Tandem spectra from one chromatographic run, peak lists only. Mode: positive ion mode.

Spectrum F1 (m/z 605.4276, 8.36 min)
605.426   100

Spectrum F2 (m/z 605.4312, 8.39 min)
311.195   2
311.697   1
605.427   100

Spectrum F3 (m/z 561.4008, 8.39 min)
289.185   1
561.402   100

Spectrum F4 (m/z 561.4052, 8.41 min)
289.183   1
561.404   100

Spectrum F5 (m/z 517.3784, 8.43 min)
267.172   1
517.378   100

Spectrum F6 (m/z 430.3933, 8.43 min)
311.298   100
311.876   3
312.300   53
313.301   5
430.392   22

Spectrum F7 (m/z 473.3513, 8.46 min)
473.278   1
473.350   100
473.751   1

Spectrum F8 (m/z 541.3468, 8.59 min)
133.086   4
144.077   6
177.109   4
289.166   4
333.182   4
419.222   6
525.299   3
538.336   3
538.840   4
539.340   4
541.347   100

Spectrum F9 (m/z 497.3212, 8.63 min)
133.085   5
144.074   3
166.088   2
177.110   3
221.134   2
289.163   3
333.181   3
377.214   3
494.313   4
494.810   5
495.309   2
497.317   100

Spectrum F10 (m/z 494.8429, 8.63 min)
133.085   100
144.074   74
166.089   40
177.112   75
221.140   33
289.160   29
333.191   26
375.203   28
377.209   38
427.200   32

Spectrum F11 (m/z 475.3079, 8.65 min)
177.109   4
472.297   4
473.346   100
475.308   70

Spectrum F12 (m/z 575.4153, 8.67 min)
575.412   100

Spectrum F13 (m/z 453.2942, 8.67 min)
133.085   3
144.077   4
177.112   5
333.193   4
375.202   3
450.791   6
453.294   100

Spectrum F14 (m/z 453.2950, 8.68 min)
450.282   8
450.790   4
453.294   100

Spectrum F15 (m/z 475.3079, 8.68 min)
177.112   4
311.292   8
312.296   3
473.346   100
475.307   34

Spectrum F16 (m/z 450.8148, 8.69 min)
133.088   25
144.076   18
277.097   11
289.161   10
333.184   12
369.297   100
370.296   28

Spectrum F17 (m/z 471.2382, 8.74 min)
142.940   22
391.281   7
471.235   100

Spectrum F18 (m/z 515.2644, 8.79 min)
142.938   10
144.935   1
392.286   1
395.313   5
396.322   1
435.303   4
447.202   1
513.359   1
515.263   100

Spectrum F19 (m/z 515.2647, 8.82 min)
133.088   9
142.940   12
395.314   10
435.309   7
515.263   100

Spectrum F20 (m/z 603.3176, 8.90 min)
142.939   3
265.106   1
283.263   1
483.366   9
484.380   2
523.359   3
601.392   10
603.316   100

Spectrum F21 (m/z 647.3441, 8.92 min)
527.393   4
528.391   2
567.373   1
614.875   2
647.340   100

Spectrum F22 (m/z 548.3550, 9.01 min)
133.084   4
144.074   4
177.111   5
377.216   4
545.356   6
545.405   8
545.842   5
546.359   6
546.419   4
548.356   100

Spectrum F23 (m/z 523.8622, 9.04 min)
133.083   100
144.075   28
166.087   48
177.112   29
283.180   29
333.187   29
377.218   26

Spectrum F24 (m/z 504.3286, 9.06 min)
133.085   3
144.079   3
166.091   2
177.110   3
333.190   3
377.215   4
481.264   3
501.322   4
501.374   2
501.819   6
502.320   2
502.379   3
504.327   100

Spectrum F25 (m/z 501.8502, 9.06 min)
133.086   82
144.075   82
166.091   59
177.114   100
289.163   46
333.191   99
377.209   93
413.288   55
419.213   66
421.239   60
479.301   78
499.380   50

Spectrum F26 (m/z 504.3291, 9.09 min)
166.086   5
177.111   5
333.189   4
377.207   5
501.371   5
501.822   5
502.380   8
504.323   100

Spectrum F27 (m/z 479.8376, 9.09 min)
133.085   66
144.075   100
166.091   57
177.111   96
221.133   46
233.064   32
277.093   26
289.157   33
333.183   75
375.188   42
377.212   45
413.289   32
421.242   28

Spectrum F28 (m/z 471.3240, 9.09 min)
133.087   6
177.111   8
275.110   7
311.293   100
312.297   36
313.299   7
437.231   6
468.792   4
471.326   7

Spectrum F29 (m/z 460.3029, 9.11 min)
133.084   3
144.080   3
166.092   3
207.050   3
233.074   3
251.081   3
277.092   3
311.298   3
333.188   4
339.321   10
377.216   3
386.259   3
437.234   5
457.289   6
457.348   3
457.798   5
458.291   4
460.300   100

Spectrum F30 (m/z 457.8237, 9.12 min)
133.085   82
144.072   48
166.086   70
177.110   45
178.116   32
251.082   33
277.101   32
289.161   42
311.293   39
333.188   60
334.191   33
337.316   44
339.324   100
377.216   60
437.231   67

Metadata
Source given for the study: Homo sapiens
MS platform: maXis
Run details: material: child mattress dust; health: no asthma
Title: Mattress Dust
Repository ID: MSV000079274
